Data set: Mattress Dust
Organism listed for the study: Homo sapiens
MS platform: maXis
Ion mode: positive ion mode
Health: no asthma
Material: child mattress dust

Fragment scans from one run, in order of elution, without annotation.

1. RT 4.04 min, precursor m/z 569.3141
# strong
569.3143

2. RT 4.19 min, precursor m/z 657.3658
# strong
657.3663

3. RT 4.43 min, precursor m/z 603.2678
# strong
415.1633, 263.0801, 245.0689, 227.0596
# weak
433.1777, 416.1671, 264.0828, 246.0745, 209.0459

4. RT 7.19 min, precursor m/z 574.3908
# strong
574.3908
# weak
311.1244

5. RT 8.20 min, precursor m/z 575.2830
# strong
575.2826
# weak
573.3418, 495.3292, 456.3378, 455.3355

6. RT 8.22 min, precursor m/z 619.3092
# strong
619.3096
# weak
617.3658, 539.3496, 501.3586, 500.3612, 499.3606

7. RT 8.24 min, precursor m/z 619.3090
# strong
619.3097
# weak
617.3573, 539.3539, 500.3560, 499.3601

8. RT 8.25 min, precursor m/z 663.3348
# strong
663.3353
# weak
561.3991, 543.3853

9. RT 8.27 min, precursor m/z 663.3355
# strong
663.3342
# weak
622.8846, 562.3882, 544.3835, 543.3872

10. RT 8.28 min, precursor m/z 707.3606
# strong
707.3603
# weak
666.4045, 608.4246, 607.4332, 587.4065

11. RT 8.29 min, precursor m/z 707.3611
# strong
707.3600
# weak
607.4346, 606.4335, 605.4220, 588.3994, 587.4097

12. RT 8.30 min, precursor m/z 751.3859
# strong
751.3854
# weak
651.4519, 177.1117

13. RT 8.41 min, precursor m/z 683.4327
# strong
683.4324
# weak
605.4100

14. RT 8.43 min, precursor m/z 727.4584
# strong
727.4560

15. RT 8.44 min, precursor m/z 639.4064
# strong
639.4052

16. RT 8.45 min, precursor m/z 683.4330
# strong
683.4324

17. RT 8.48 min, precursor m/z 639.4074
# strong
639.4070
# weak
553.2999

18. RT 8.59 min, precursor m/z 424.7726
# strong
324.3253
# weak
385.1774, 325.3289

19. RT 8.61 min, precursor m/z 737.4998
# strong
737.5007

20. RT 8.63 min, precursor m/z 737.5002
# strong
737.4979

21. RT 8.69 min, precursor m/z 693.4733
# strong
693.4722
# weak
605.4243

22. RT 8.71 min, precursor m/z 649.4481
# strong
649.4465
# weak
184.0711

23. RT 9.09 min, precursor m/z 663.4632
# strong
663.4628
# weak
663.3522

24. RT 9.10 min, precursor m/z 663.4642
# strong
663.4647
# weak
133.0871

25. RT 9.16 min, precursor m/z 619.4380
# strong
619.4370
# weak
133.0884

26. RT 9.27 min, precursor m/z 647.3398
# strong
647.3409
# weak
527.3893

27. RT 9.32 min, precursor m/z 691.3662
# strong
691.3637
# weak
571.4196

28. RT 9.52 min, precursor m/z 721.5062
# strong
721.5069

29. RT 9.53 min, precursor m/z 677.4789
# strong
677.4796

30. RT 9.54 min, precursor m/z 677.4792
# strong
677.4799
# weak
283.2629
